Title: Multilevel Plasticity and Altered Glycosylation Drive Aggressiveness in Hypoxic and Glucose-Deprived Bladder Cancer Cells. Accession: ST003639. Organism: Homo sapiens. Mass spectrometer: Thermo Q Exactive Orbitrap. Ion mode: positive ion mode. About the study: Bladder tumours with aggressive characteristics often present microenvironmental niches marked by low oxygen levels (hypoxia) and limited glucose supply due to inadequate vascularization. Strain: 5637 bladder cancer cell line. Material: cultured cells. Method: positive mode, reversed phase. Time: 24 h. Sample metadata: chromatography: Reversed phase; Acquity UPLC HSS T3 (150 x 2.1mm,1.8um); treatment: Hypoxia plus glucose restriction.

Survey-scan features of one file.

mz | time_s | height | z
89.5025 | 154 | 9.0e4 | -
81.5170 | 154 | 7.8e4 | -
199.0293 | 154 | 7.3e4 | -
134.0966 | 154 | 6.5e4 | -
126.0915 | 155 | 1.1e5 | -
143.0334 | 155 | 9.0e4 | -
91.0548 | 155 | 7.2e4 | -
182.9762 | 155 | 6.8e4 | -
347.0322 | 156 | 1.6e5 | -
99.5128 | 156 | 8.9e4 | -
197.1173 | 156 | 8.4e4 | -
90.5312 | 156 | 8.2e4 | -
156.1383 | 156 | 7.3e4 | -
125.9813 | 156 | 7.3e4 | -
182.9188 | 156 | 6.8e4 | -
173.0784 | 156 | 6.8e4 | -
146.0388 | 156 | 6.6e4 | -
141.9132 | 156 | 5.8e4 | -
347.2039 | 157 | 2.9e5 | -
143.0488 | 157 | 2.6e5 | -
125.9937 | 157 | 1.3e5 | -
98.5175 | 157 | 1.2e5 | -
182.9989 | 157 | 1.1e5 | -
149.0334 | 157 | 8.3e4 | -
137.0001 | 157 | 7.9e4 | -
217.0469 | 157 | 7.5e4 | -
81.5253 | 157 | 7.0e4 | -
143.0341 | 159 | 1.0e5 | -
160.9869 | 159 | 9.2e4 | -
164.1070 | 159 | 8.1e4 | -
109.0764 | 159 | 7.6e4 | -
197.1537 | 159 | 7.4e4 | -
216.1230 | 160 | 1.2e5 | -
186.1278 | 160 | 6.8e4 | -
298.9253 | 160 | 6.2e4 | -
182.1904 | 161 | 2.8e5 | -
154.9785 | 161 | 2.1e5 | -
98.5068 | 161 | 1.3e5 | -
246.1701 | 161 | 1.0e5 | -
90.5216 | 161 | 8.4e4 | -
120.0164 | 161 | 7.9e4 | -
81.5173 | 161 | 7.5e4 | -
138.0912 | 161 | 7.3e4 | -
219.1127 | 161 | 5.4e4 | -
270.0423 | 162 | 3.4e5 | -
193.1224 | 162 | 1.4e5 | -
246.9462 | 164 | 3.2e5 | -
142.9763 | 164 | 2.9e5 | -
115.9644 | 164 | 2.0e5 | -
181.0860 | 164 | 1.8e5 | -
125.9941 | 164 | 1.4e5 | -
98.5177 | 164 | 1.2e5 | -
199.0967 | 164 | 1.1e5 | -
98.5155 | 164 | 1.1e5 | -
72.9378 | 165 | 2.5e5 | -
172.1332 | 165 | 2.2e5 | -
194.1151 | 165 | 2.1e5 | -
162.0705 | 165 | 2.0e5 | -
143.0451 | 165 | 1.1e5 | -
110.1049 | 165 | 8.6e4 | -
102.0286 | 165 | 6.8e4 | -
142.0037 | 165 | 6.8e4 | -
256.0630 | 166 | 2.2e5 | -
512.4755 | 166 | 1.6e5 | -
108.0448 | 166 | 7.4e4 | -
182.9759 | 166 | 6.9e4 | -
153.1387 | 167 | 2.6e5 | -
156.9839 | 167 | 8.7e4 | -
249.1847 | 167 | 7.9e4 | -
83.0498 | 167 | 7.1e4 | -
155.0027 | 169 | 1.7e5 | -
154.9817 | 169 | 1.4e5 | -
149.0599 | 169 | 7.7e4 | -
209.1536 | 169 | 7.1e4 | -
122.5362 | 170 | 3.4e5 | -
135.0606 | 170 | 2.1e5 | -
265.0156 | 170 | 1.5e5 | -
189.1100 | 170 | 1.3e5 | -
190.1589 | 170 | 1.1e5 | -
109.0110 | 170 | 9.2e4 | -
122.0684 | 170 | 8.3e4 | -
147.0804 | 171 | 3.2e5 | -
143.5508 | 171 | 2.2e5 | -
412.9839 | 171 | 1.1e5 | -
152.0544 | 171 | 1.1e5 | -
423.9773 | 171 | 1.1e5 | -
283.0262 | 171 | 1.0e5 | -
117.9598 | 171 | 7.0e4 | -
163.5624 | 172 | 9.0e4 | -
129.1274 | 174 | 8.8e4 | -
167.1430 | 174 | 8.8e4 | -
138.0629 | 174 | 8.5e4 | -
117.0913 | 174 | 8.3e4 | -
195.1743 | 174 | 7.4e4 | -
379.0836 | 174 | 6.7e4 | -
136.0267 | 175 | 2.7e5 | -
193.0653 | 175 | 2.3e5 | -
162.9736 | 175 | 1.1e5 | -
180.0269 | 175 | 1.0e5 | -
148.0758 | 175 | 8.3e4 | -
537.1656 | 175 | 7.9e4 | -
347.8674 | 175 | 7.7e4 | -
158.0363 | 175 | 7.5e4 | -
131.0858 | 175 | 6.3e4 | -
191.9775 | 175 | 6.1e4 | -
207.9853 | 175 | 5.9e4 | -
80.0252 | 176 | 7.6e4 | -
90.0089 | 177 | 3.4e5 | -
171.0345 | 177 | 1.7e5 | -
171.1018 | 177 | 1.3e5 | -
108.0009 | 177 | 9.4e4 | -
178.9459 | 177 | 9.3e4 | -
174.1852 | 179 | 1.7e5 | -
325.9204 | 179 | 1.4e5 | -
183.0510 | 179 | 7.4e4 | -
232.9283 | 179 | 7.0e4 | -
200.0829 | 180 | 8.1e4 | -
148.4746 | 180 | 7.2e4 | -
262.2375 | 181 | 2.9e5 | -
98.5177 | 181 | 1.0e5 | -
89.0604 | 181 | 8.4e4 | -
141.9525 | 181 | 7.1e4 | -
149.9404 | 181 | 6.8e4 | -
133.9267 | 181 | 6.5e4 | -
136.0160 | 182 | 2.4e5 | -
113.9597 | 182 | 2.0e5 | -
185.1164 | 182 | 1.5e5 | -
110.0266 | 182 | 1.3e5 | -
143.0334 | 182 | 1.0e5 | -
74.0329 | 182 | 9.6e4 | -
102.0402 | 182 | 8.5e4 | -
240.0477 | 182 | 7.3e4 | -
137.0001 | 182 | 7.3e4 | -
168.1100 | 182 | 7.2e4 | -
110.0161 | 182 | 6.8e4 | -
81.5253 | 182 | 6.4e4 | -
91.0251 | 182 | 6.1e4 | -
227.1640 | 185 | 1.2e5 | -
178.1590 | 185 | 1.2e5 | -
209.1536 | 185 | 9.7e4 | -
267.1565 | 185 | 9.7e4 | -
254.0471 | 185 | 9.4e4 | -
172.9966 | 185 | 8.0e4 | -
280.9930 | 185 | 7.6e4 | -
219.1127 | 185 | 6.9e4 | -
217.1072 | 186 | 2.7e5 | -
136.0647 | 186 | 2.2e5 | -
113.9971 | 186 | 2.0e5 | -
202.1438 | 186 | 8.8e4 | -
117.9598 | 186 | 6.6e4 | -
146.0387 | 186 | 6.5e4 | -
114.0846 | 186 | 6.5e4 | -
498.4598 | 186 | 6.0e4 | -
239.0890 | 187 | 8.7e4 | -
143.0301 | 189 | 1.5e5 | -
126.9555 | 189 | 9.1e4 | -
81.5176 | 189 | 8.1e4 | -
149.0130 | 189 | 8.0e4 | -
109.0110 | 189 | 7.2e4 | -
127.0469 | 189 | 7.2e4 | -
93.0704 | 189 | 6.4e4 | -
254.0965 | 190 | 1.7e5 | -
143.0446 | 190 | 1.0e5 | -
125.9912 | 190 | 8.5e4 | -
149.9528 | 190 | 6.5e4 | -
251.1641 | 191 | 2.0e5 | -
309.1672 | 191 | 8.7e4 | -
193.1223 | 191 | 7.6e4 | -
197.1173 | 192 | 2.5e5 | -
121.0290 | 192 | 2.1e5 | -
202.1018 | 192 | 1.0e5 | -
186.1853 | 192 | 1.0e5 | -
141.1273 | 192 | 7.9e4 | -
206.1175 | 192 | 6.4e4 | -
107.0707 | 193 | 8.6e4 | -
197.1537 | 193 | 8.0e4 | -
379.0835 | 193 | 6.5e4 | -
255.0436 | 193 | 6.3e4 | -
163.1328 | 195 | 3.1e5 | -
113.9706 | 195 | 3.1e5 | -
167.1543 | 195 | 2.3e5 | -
242.0576 | 195 | 1.5e5 | -
329.9327 | 195 | 9.1e4 | -
136.0162 | 196 | 2.4e5 | -
113.9603 | 196 | 1.7e5 | -
125.9816 | 196 | 8.4e4 | -
140.1150 | 196 | 6.5e4 | -
135.9796 | 197 | 2.4e5 | -
217.0468 | 197 | 9.9e4 | -
172.9965 | 197 | 7.7e4 | -
134.0967 | 197 | 7.1e4 | -
113.9314 | 199 | 2.0e5 | -
257.1357 | 199 | 1.0e5 | -
198.1489 | 200 | 2.9e5 | -
145.0438 | 200 | 8.3e4 | -
138.0629 | 200 | 7.1e4 | -
83.0862 | 201 | 8.6e4 | -
225.1485 | 201 | 8.5e4 | -
127.0214 | 201 | 6.9e4 | -
248.1644 | 202 | 1.4e5 | -
